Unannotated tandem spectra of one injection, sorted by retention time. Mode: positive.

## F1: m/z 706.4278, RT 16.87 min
x: [129.915,157.183,184.074,193.778,298.068,672.422,688.419,706.429]
y: [2,2,51,2,2,19,46,100]

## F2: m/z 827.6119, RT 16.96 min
x: [78.048,79.026,93.871,100.106,182.822,184.074,250.106,290.960,308.066,403.189,502.326,783.573]
y: [6,6,5,6,6,74,7,6,100,6,8,98]

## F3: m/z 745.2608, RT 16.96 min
x: [53.998,184.074,224.216,239.096,249.881,297.082,298.081,355.072,356.073,371.102,372.103,429.089,430.090,445.123,446.121,519.922,652.145,668.178,723.602,745.271]
y: [2,16,2,3,4,10,4,14,18,40,41,59,100,21,44,3,11,45,4,26]

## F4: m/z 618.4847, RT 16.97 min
x: [70.959,70.965,71.016,71.019,264.269,502.497,520.509,600.475,618.488]
y: [2,1,3,5,1,5,33,100,12]

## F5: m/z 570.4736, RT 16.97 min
x: [129.014,181.049,199.060,273.900,311.186,371.228,423.311,441.322,553.446]
y: [1,19,86,1,100,6,50,10,96]

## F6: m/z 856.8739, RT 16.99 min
x: [89.108,104.108,184.074,185.077,191.059,397.005,484.087,553.071,656.380,662.856,674.445,675.432,688.416,723.606,735.531,805.554,847.569,848.071]
y: [4,13,100,5,3,3,3,3,3,3,4,5,5,6,3,4,11,5]

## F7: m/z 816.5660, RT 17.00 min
x: [149.888,177.963,184.074,185.077,186.078,228.814,249.926,436.318,529.260,723.529,780.546,782.561,784.587,798.556,816.572]
y: [1,1,66,12,5,1,1,1,1,2,6,27,8,64,100]

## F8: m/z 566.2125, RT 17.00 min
x: [184.074,237.080,445.124,523.864,566.212]
y: [1,100,1,1,11]

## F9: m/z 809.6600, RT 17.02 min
x: [65.945,174.917,184.074,257.235,315.161,393.068,655.681,660.275,723.631]
y: [11,12,100,13,12,13,13,17,15]

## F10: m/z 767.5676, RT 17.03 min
x: [57.054,83.003,130.997,168.190,184.074,250.047,272.891,279.087,297.098,353.160,409.223,465.285,483.295,521.343,531.407,532.408,595.421,614.485,615.497,627.403,651.482,674.440,675.441,707.545,744.473]
y: [1,1,1,1,17,2,1,2,28,100,20,22,17,2,2,7,68,3,3,2,2,20,8,7,2]

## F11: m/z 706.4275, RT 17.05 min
x: [73.043,114.137,138.158,145.992,180.977,184.074,185.077,186.078,328.900,361.840,543.446,566.314,606.333,670.406,672.426,688.419,688.557,688.578,706.426]
y: [3,2,2,2,2,63,3,2,2,2,2,2,2,2,18,49,2,2,100]

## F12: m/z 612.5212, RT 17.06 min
x: [59.061,60.057,60.082,185.152,384.469,455.527,462.259,470.315,553.449,612.520]
y: [32,2,65,2,2,2,2,1,2,100]

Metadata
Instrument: Q Exactive
Preparation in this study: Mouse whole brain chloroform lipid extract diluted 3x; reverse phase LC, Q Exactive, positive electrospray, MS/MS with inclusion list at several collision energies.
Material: lipid standard mix
Run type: standard
Study: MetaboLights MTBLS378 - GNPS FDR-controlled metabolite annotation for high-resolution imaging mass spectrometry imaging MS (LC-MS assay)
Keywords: GNPS Metabolomics MetaboLights
